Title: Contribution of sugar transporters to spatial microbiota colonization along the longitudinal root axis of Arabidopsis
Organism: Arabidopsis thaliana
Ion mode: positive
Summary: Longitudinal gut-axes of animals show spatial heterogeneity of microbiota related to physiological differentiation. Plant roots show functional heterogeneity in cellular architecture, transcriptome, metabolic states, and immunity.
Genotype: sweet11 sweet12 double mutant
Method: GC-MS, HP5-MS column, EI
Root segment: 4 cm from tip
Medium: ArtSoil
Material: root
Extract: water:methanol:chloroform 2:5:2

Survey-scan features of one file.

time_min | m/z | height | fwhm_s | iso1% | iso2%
12.86 | 155.1 | 8.3e3 | 2 | - | -
12.86 | 275.1 | 1.8e3 | 2 | - | -
12.86 | 243.1 | 2.1e3 | 2 | 29 | -
12.90 | 85.0 | 2.1e3 | 2 | - | -
12.90 | 255.0 | 1.0e3 | 2 | - | -
12.90 | 166.0 | 2.1e3 | 2 | - | -
12.90 | 109.0 | 1.4e3 | 2 | - | -
12.90 | 181.0 | 1.3e3 | 2 | - | -
12.90 | 128.0 | 4.4e3 | 2 | - | -
12.90 | 116.0 | 3.4e3 | 2 | - | -
12.90 | 224.0 | 1.2e3 | 2 | - | -
12.91 | 109.9 | 1.8e3 | 4 | - | -
12.91 | 232.0 | 1.3e3 | 2 | - | -
12.91 | 221.1 | 6.8e3 | 2 | 22 | 10
12.91 | 261.1 | 2.7e3 | 2 | 22 | 16
12.91 | 203.0 | 1.5e3 | 2 | - | -
12.91 | 171.0 | 1.3e3 | 2 | - | -
12.92 | 129.0 | 5.3e3 | 2 | - | -
12.92 | 165.0 | 3.3e3 | 2 | - | -
12.92 | 145.1 | 2.6e3 | 2 | - | -
12.92 | 306.1 | 1.8e3 | 1 | - | -
12.92 | 219.0 | 1.6e3 | 3 | - | -
12.92 | 288.0 | 1.4e3 | 2 | 27 | -
12.92 | 275.1 | 2.2e3 | 2 | - | -
12.92 | 205.0 | 1.9e3 | 3 | - | -
12.96 | 123.1 | 3.5e3 | 2 | - | -
12.96 | 111.1 | 2.3e3 | 2 | - | -
12.96 | 125.0 | 1.7e3 | 3 | - | -
12.96 | 189.9 | 1.1e3 | 2 | - | -
12.96 | 193.0 | 1.0e3 | 3 | - | -
12.96 | 84.1 | 6.1e3 | 2 | - | -
12.96 | 189.0 | 3.4e3 | 2 | - | -
12.96 | 137.1 | 3.2e3 | 2 | - | -
12.96 | 83.1 | 3.2e3 | 3 | - | -
12.96 | 179.1 | 2.9e3 | 2 | - | -
12.96 | 180.1 | 2.5e3 | 2 | - | -
12.96 | 138.1 | 1.7e3 | 3 | - | -
12.96 | 230.0 | 1.4e3 | 3 | - | -
12.96 | 156.1 | 3.8e3 | 2 | - | -
12.96 | 321.1 | 2.6e3 | 2 | 31 | 25
